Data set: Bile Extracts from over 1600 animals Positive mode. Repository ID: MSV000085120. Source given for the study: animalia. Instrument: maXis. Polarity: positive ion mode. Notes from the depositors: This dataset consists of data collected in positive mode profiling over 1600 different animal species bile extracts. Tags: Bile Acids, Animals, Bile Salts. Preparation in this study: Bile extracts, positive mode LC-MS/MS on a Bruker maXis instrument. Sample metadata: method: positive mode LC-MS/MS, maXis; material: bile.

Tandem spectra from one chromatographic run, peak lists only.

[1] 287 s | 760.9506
MZ	rel_int %
126.023	4
148.010	4
339.276	5
397.272	11
398.272	4
464.133	4
464.283	100
465.286	36
466.283	13
480.273	4
482.285	16
483.301	6
486.265	10
487.262	4
500.300	16
501.304	5
504.279	26
505.281	11
522.187	5
522.286	79
523.286	27
524.284	13

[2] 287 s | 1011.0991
MZ	rel_int %
462.263	24
463.273	6
464.281	100
465.286	36
466.292	8
480.274	19
482.220	7
482.296	54
483.290	15
484.301	6
498.290	19
500.304	85
501.225	5
501.312	23
502.303	7
504.250	5
516.292	10
522.159	6
522.288	88
523.289	25
524.291	6
999.594	7

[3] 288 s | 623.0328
MZ	rel_int %
125.995	5
269.941	5
289.944	7
290.928	4
291.940	4
331.954	12
351.960	9
352.947	5
353.955	5
373.964	6
393.969	27
413.976	14
415.972	17
455.988	23
457.982	7
475.994	24
477.989	39
478.987	6
540.006	100
541.009	12
558.015	35
623.033	94

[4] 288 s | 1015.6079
MZ	rel_int %
337.248	6
339.259	5
462.262	35
463.272	11
464.283	100
465.284	27
466.286	10
467.277	3
480.276	17
481.284	6
482.292	18
483.296	6
486.248	4
498.280	10
500.302	16
501.311	6
504.282	6
516.262	2
516.297	3
522.289	21
523.260	5
523.295	7

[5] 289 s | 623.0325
MZ	rel_int %
269.939	4
287.950	5
289.945	9
291.936	5
329.960	5
331.951	14
351.959	9
353.957	5
373.965	5
393.970	25
395.968	5
413.975	15
415.973	14
455.986	22
457.982	7
475.994	27
477.988	41
478.987	5
540.006	100
541.008	14
558.015	33
623.030	94

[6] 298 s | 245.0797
MZ	rel_int %
132.088	3
143.074	3
145.105	5
177.036	4
178.082	3
194.118	4
197.075	5
200.072	3
210.822	4
211.013	5
211.060	40
212.061	14
215.064	3
215.100	3
225.072	13
226.082	100
227.086	28
228.089	6

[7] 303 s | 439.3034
MZ	rel_int %
147.121	20
149.099	16
159.117	20
173.098	16
187.151	13
197.136	13
199.156	24
201.167	14
213.167	20
225.160	15
253.169	18
253.194	15
257.159	15
259.175	22
273.190	14
293.228	16
317.227	14
335.239	13
355.260	24
367.258	100
368.262	22
385.274	34

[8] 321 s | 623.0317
MZ	rel_int %
269.933	5
287.947	5
289.942	10
290.929	6
291.938	7
311.947	5
329.958	6
331.951	12
351.961	12
373.965	6
393.972	26
413.976	15
415.973	16
455.985	22
457.983	8
475.993	21
477.989	38
478.988	5
540.006	94
541.009	10
558.016	37
623.032	100

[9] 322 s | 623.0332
MZ	rel_int %
287.944	4
289.944	6
329.961	7
331.953	14
333.954	5
351.958	8
353.960	5
373.966	6
393.971	26
395.970	4
413.978	13
415.970	14
455.986	18
457.984	5
475.994	25
477.988	35
478.990	6
540.005	100
541.013	12
558.018	31
559.017	5
623.031	92

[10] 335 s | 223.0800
MZ	rel_int %
97.131	5
123.044	5
125.065	5
139.022	5
149.031	12
152.069	22
153.071	6
165.067	29
166.087	22
167.090	27
168.087	10
169.062	4
176.061	4
178.079	5
179.088	8
180.093	7
181.094	7
182.075	5
196.072	7
208.071	5
209.086	6
223.077	100

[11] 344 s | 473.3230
MZ	rel_int %
95.093	2
141.076	2
184.071	3
201.159	2
247.155	2
278.189	2
283.145	2
286.181	2
338.247	2
359.225	2
471.308	17
473.321	100

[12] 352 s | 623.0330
MZ	rel_int %
269.940	5
289.942	7
291.942	5
311.949	5
331.953	13
351.960	10
353.960	6
373.967	5
393.971	26
395.970	5
413.978	14
415.974	16
455.984	20
457.986	7
475.993	22
477.989	42
478.988	6
539.913	7
540.005	100
541.012	10
558.016	34
623.030	88

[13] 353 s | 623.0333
MZ	rel_int %
269.940	6
287.952	6
289.942	7
291.941	6
329.959	5
331.955	13
333.951	6
351.962	10
353.959	7
393.970	21
395.966	5
413.974	15
415.972	13
455.988	18
457.981	7
475.994	29
477.990	41
478.983	6
540.007	100
541.011	11
558.016	35
623.032	92

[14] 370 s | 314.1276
MZ	rel_int %
95.091	5
171.035	5
185.094	5
189.092	6
195.094	5
211.092	5
220.090	19
239.044	5
243.102	6
243.151	8
255.179	6
273.185	13
286.131	18
295.158	5
312.315	5
314.129	100

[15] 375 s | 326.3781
MZ	rel_int %
109.104	1
152.066	1
153.076	3
174.128	1
184.211	4
185.210	2
186.225	24
187.188	1
187.227	5
216.021	1
228.082	1
233.033	1
234.049	1
243.138	1
251.044	3
275.161	1
277.123	1
311.151	1
326.376	100

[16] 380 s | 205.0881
MZ	rel_int %
111.051	2
121.035	26
122.041	3
149.028	100
150.031	11
167.044	3
202.085	2

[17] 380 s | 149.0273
MZ	rel_int %
111.052	6
121.034	98
122.037	16
149.027	100

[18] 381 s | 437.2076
MZ	rel_int %
149.021	9
186.011	12
195.013	35
223.036	9
241.003	43
253.072	9
259.011	14
271.086	28
272.094	9
279.057	8
283.085	16
297.065	100
298.068	15
301.141	17
315.077	32
335.115	10
353.122	44
371.008	22
389.019	14
409.184	18
410.188	12
427.060	10

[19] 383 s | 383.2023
MZ	rel_int %
123.109	1
161.142	1
181.085	1
187.121	1
197.135	1
207.065	5
208.065	1
211.061	2
225.076	2
253.070	2
267.122	13
268.122	2
271.085	3
281.054	1
281.082	1
281.138	14
282.135	2
308.152	1
327.140	30
328.117	1
328.149	4
383.202	100

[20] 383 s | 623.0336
MZ	rel_int %
269.935	5
287.947	4
289.939	8
301.140	5
311.947	4
331.954	12
351.961	10
352.951	5
353.949	5
393.970	25
395.967	4
413.977	16
415.971	14
455.986	21
457.985	8
475.993	28
477.987	44
540.006	98
541.005	11
558.017	36
559.012	4
623.031	100

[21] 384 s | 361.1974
MZ	rel_int %
111.012	1
129.023	13
130.021	1
139.004	3
157.017	1
167.065	1
183.096	2
185.051	1
185.088	2
185.121	1
211.108	1
241.004	1
271.090	2
297.064	1
301.143	2
302.141	1
331.177	1
346.250	1
358.353	1
359.331	1
359.359	1
361.196	100

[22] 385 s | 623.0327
MZ	rel_int %
269.942	4
287.944	6
289.940	5
290.930	4
291.936	4
301.140	7
331.952	14
351.960	12
353.953	5
393.972	21
413.973	17
415.969	10
455.987	23
457.984	8
475.995	25
477.990	41
478.991	5
540.009	97
541.005	12
558.017	40
559.020	5
623.032	100

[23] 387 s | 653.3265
MZ	rel_int %
217.132	2
228.224	2
301.146	24
302.147	4
355.113	5
372.163	3
373.206	5
375.176	100
375.255	8
376.109	3
376.180	15
376.241	3
377.091	9
377.180	2
377.224	4
377.261	3
379.193	2
383.196	4

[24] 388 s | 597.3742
MZ	rel_int %
181.087	6
184.075	13
246.917	6
289.168	7
293.207	8
301.139	100
302.149	32
303.140	9
317.102	6
317.129	11
317.182	17
317.208	16
318.199	8
319.225	78
320.177	7
320.215	18
321.128	7
321.231	6
323.224	11
327.191	6
595.359	44
595.381	44

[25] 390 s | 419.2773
MZ	rel_int %
130.973	58
133.094	76
135.111	58
147.129	83
150.137	91
183.011	60
187.154	74
215.182	100
217.204	58
223.175	67
236.135	71
245.044	58
293.135	77
303.167	58
340.132	78
359.229	64
383.259	60

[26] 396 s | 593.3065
MZ	rel_int %
125.014	4
184.076	12
245.073	8
293.218	6
301.072	6
301.141	100
302.149	9
313.197	6
314.209	5
315.158	56
315.226	90
316.117	6
316.158	15
316.237	26
317.141	8
317.211	8
319.234	7
333.203	5
334.257	4
353.213	5
371.161	6
593.313	5

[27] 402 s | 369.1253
MZ	rel_int %
105.078	7
141.076	5
165.073	16
166.081	58
167.077	7
179.089	9
180.097	5
181.102	19
182.110	7
189.036	6
197.096	6
241.110	9
243.063	13
256.124	15
257.126	6
261.070	36
262.072	8
263.074	5
279.079	16
280.089	6
329.241	6
369.123	100

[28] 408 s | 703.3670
MZ	rel_int %
184.078	4
281.136	4
365.193	16
366.186	3
425.214	100
426.216	27
427.219	4

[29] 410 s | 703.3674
MZ	rel_int %
184.074	5
281.138	3
301.142	2
365.192	11
366.195	4
425.214	100
426.214	19
427.214	4

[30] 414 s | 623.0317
MZ	rel_int %
184.078	20
287.951	5
289.943	9
290.933	5
301.140	7
329.959	5
331.953	13
333.952	5
351.959	11
353.945	5
373.968	6
393.969	20
413.976	18
415.974	13
455.987	19
475.992	23
477.989	39
540.003	98
541.009	13
558.014	36
559.023	5
623.033	100

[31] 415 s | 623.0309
MZ	rel_int %
125.996	5
184.076	15
204.976	5
245.934	6
289.942	6
291.939	7
331.956	12
333.950	6
351.960	8
393.969	22
411.985	6
413.979	16
415.974	14
455.989	20
457.983	9
475.993	21
477.990	39
478.982	7
540.007	100
541.011	11
558.019	36
623.032	96

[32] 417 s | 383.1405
MZ	rel_int %
105.079	9
155.086	10
165.075	17
166.077	19
179.087	19
180.044	12
180.097	44
181.108	18
189.034	7
193.106	8
195.081	8
195.117	28
199.156	9
211.104	9
211.153	7
257.071	9
258.062	7
270.143	24
275.090	26
279.072	11
367.268	9
383.136	100

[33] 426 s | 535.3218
MZ	rel_int %
148.013	7
149.033	5
163.120	5
184.081	6
203.991	5
240.096	8
277.228	6
278.253	10
282.179	6
331.194	7
484.263	6
518.263	5
533.332	6
535.320	100

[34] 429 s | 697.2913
MZ	rel_int %
162.103	7
184.082	7
245.081	7
301.139	60
302.127	13
333.188	7
344.228	6
349.243	6
353.265	12
355.256	6
365.220	7
365.250	6
369.201	7
380.239	6
385.186	9
399.182	8
401.098	6
417.210	6
419.070	7
419.141	100
420.147	14
421.138	6

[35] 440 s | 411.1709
MZ	rel_int %
105.077	23
119.095	7
149.145	5
159.122	5
165.075	8
166.082	15
178.081	7
179.087	23
180.092	13
181.100	12
193.111	8
194.115	25
195.119	6
223.114	6
289.098	24
290.096	5
305.106	5
307.110	7
369.121	14
383.128	11
409.264	7
411.171	100

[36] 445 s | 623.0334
MZ	rel_int %
125.998	7
287.951	5
289.949	11
290.920	5
291.938	5
311.951	5
331.956	16
351.958	12
353.955	6
373.965	7
393.969	30
395.967	7
413.977	19
415.975	18
455.988	18
457.981	5
475.991	23
477.991	40
540.004	100
541.013	14
558.016	35
623.032	91

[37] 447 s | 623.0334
MZ	rel_int %
269.939	6
289.945	8
311.948	6
329.959	6
331.951	15
347.256	10
351.958	10
353.953	8
393.971	26
413.978	18
415.975	16
416.959	6
455.985	22
457.981	10
475.993	29
477.989	37
478.987	8
540.009	100
541.008	15
558.013	32
559.017	6
623.032	96

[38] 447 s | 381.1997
MZ	rel_int %
121.112	2
123.119	2
125.064	2
128.056	3
133.079	3
188.148	3
189.019	100
189.981	4
190.021	9
191.015	3
198.102	2
233.123	2
277.256	2
285.058	3
285.108	34
286.103	5
299.250	2
331.222	5
379.250	4
381.197	19

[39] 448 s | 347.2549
MZ	rel_int %
121.110	8
127.107	6
142.096	6
149.026	100
150.030	11
159.115	7
161.042	6
177.128	8
187.104	6
217.107	6
255.204	7

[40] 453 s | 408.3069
MZ	rel_int %
108.048	9
125.013	5
136.077	7
137.079	5
150.098	15
152.066	6
164.107	23
165.099	5
178.122	28
179.128	5
184.074	19
192.139	9
206.156	19
207.160	5
221.171	7
248.165	5
250.133	16
250.179	100
251.189	6
264.267	8
266.174	39
366.253	6

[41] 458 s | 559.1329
MZ	rel_int %
134.998	6
183.112	5
225.049	8
226.051	5
227.014	7
234.933	5
269.942	5
312.175	5
390.247	5
503.282	5
539.496	5
559.132	100

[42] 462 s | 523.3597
MZ	rel_int %
144.992	7
163.038	6
184.073	17
211.098	14
285.259	5
313.260	6
484.285	5
521.316	6
523.358	100

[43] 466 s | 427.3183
MZ	rel_int %
109.095	14
121.110	6
124.124	6
160.127	6
186.193	6
212.109	6
273.122	6
319.110	5
341.229	5
365.190	5
368.287	5
385.174	6
385.224	25
386.236	8
389.266	6
425.196	5
425.275	11
427.316	100

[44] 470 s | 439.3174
MZ	rel_int %
105.082	9
179.068	4
184.076	11
238.122	5
353.145	4
353.257	4
397.231	12
411.187	4
437.197	4
437.244	6
437.300	5
439.319	100

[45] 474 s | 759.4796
MZ	rel_int %
125.003	3
184.077	100
185.080	5
385.234	21
386.236	5
387.278	2
397.232	20
398.230	7
399.248	6

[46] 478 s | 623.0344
MZ	rel_int %
125.996	5
269.937	6
289.948	14
329.965	6
331.958	13
333.940	6
351.956	12
352.941	6
393.971	36
395.968	6
413.974	17
415.973	15
455.985	25
457.976	6
475.990	30
477.987	42
478.989	8
540.004	100
541.008	16
558.019	28
559.022	6
623.032	94

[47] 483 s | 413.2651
MZ	rel_int %
97.108	3
171.011	2
184.075	7
184.895	3
186.086	2
189.018	8
193.174	2
203.097	2
221.094	2
264.266	2
301.146	23
302.140	3
303.098	2
411.244	14
413.268	100

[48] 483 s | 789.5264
MZ	rel_int %
184.077	15
185.080	2
287.126	3
301.141	6
399.248	91
400.252	26
401.250	4
411.249	10
412.247	3
413.265	100
414.267	29
415.274	5

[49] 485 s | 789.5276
MZ	rel_int %
184.076	17
301.135	4
399.247	93
400.253	24
401.257	5
411.247	6
413.264	100
414.268	27
415.272	5

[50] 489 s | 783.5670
MZ	rel_int %
146.986	3
184.077	30
281.177	2
301.142	6
393.295	100
394.298	21
395.301	5
413.264	74
414.205	2
414.269	19
415.276	4

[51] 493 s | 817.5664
MZ	rel_int %
184.077	53
185.076	3
189.018	5
301.144	9
413.264	100
414.269	29
415.272	6
424.319	2
425.260	12
425.306	3
425.338	4
426.227	4
426.273	4
427.152	3
427.281	68
428.169	2
428.281	21
429.236	2
429.286	5
454.288	2
468.295	2
631.574	2

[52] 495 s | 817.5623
MZ	rel_int %
171.007	2
184.077	39
185.076	2
189.015	6
301.139	15
302.145	3
315.163	3
413.263	100
414.166	3
414.269	29
415.280	5
425.203	4
425.260	9
426.272	4
427.281	77
428.283	22
429.278	5
429.332	3

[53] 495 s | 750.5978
MZ	rel_int %
189.018	4
301.140	13
302.142	3
360.324	2
413.264	100
414.267	26
415.273	4

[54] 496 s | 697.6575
MZ	rel_int %
125.005	4
184.076	85
262.255	3
280.275	2
301.143	2
360.321	100
361.323	28
362.322	3
389.342	2

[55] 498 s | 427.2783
MZ	rel_int %
115.121	6
149.084	5
158.971	6
159.126	6
184.889	8
189.022	6
217.203	6
281.131	5
312.218	4
315.165	8
339.266	5
386.300	5
388.271	5
425.212	6
425.299	10
425.336	7
425.392	6
427.281	100

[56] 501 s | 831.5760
MZ	rel_int %
184.076	22
189.019	4
226.954	5
301.135	9
315.161	3
413.264	100
414.271	21
415.276	6
415.326	2
427.277	10
428.286	3
441.215	6
441.294	89
442.207	2
442.302	29
443.304	6

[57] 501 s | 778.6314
MZ	rel_int %
146.985	4
184.075	20
200.953	5
301.136	2
360.325	3
385.313	2
389.341	3
390.340	2
413.222	3
413.265	6
415.250	3
427.269	3
428.282	4
439.306	3
441.294	100
442.298	33
443.252	3
443.294	6
482.324	6
483.328	3
540.461	2
775.512	3

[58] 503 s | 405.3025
MZ	rel_int %
95.092	4
135.007	5
149.027	100
149.129	5
150.031	10
167.033	5
184.074	11
203.116	4
240.170	4
244.169	4
264.248	5
403.242	7
403.305	11
403.363	11
405.305	5

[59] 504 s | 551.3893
MZ	rel_int %
160.044	4
191.128	4
198.181	4
216.918	4
218.934	4
239.067	4
239.100	10
239.129	21
240.106	4
240.126	5
268.317	4
295.124	6
334.184	4
346.683	4
349.219	4
405.235	5
413.214	4
548.324	4
549.389	9
551.390	100

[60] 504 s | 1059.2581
MZ	rel_int %
158.968	7
167.057	7
184.066	6
226.938	8
226.957	9
239.092	13
240.104	9
243.939	6
299.055	7
300.034	6
300.063	7
301.136	6
352.905	6
355.073	8
356.056	10
358.065	6
359.029	6
429.093	6
472.915	7
568.273	5
723.468	6
1059.264	100

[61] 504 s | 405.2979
MZ	rel_int %
121.019	4
125.003	5
134.024	7
149.027	100
150.033	5
156.083	4
175.059	5
177.158	4
184.074	10
185.082	4
288.144	5
385.360	4
402.334	5
403.319	10
403.366	15

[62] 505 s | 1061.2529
MZ	rel_int %
158.963	9
200.947	5
226.951	15
239.095	7
299.069	11
300.984	5
356.079	5
357.081	7
362.924	6
385.080	5
430.919	7
438.766	6
441.291	9
473.020	5
570.254	5
582.879	7
584.946	7
587.398	5
1058.946	7
1059.042	11
1059.256	100
1061.259	91

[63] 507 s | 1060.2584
MZ	rel_int %
158.972	7
167.053	6
216.925	9
225.042	9
226.960	14
239.092	17
241.074	6
299.061	19
300.015	7
300.064	7
356.072	5
358.073	8
427.275	8
444.320	6
474.811	5
519.174	7
582.867	6
655.114	7
664.420	7
665.455	6
723.549	8
1060.255	100
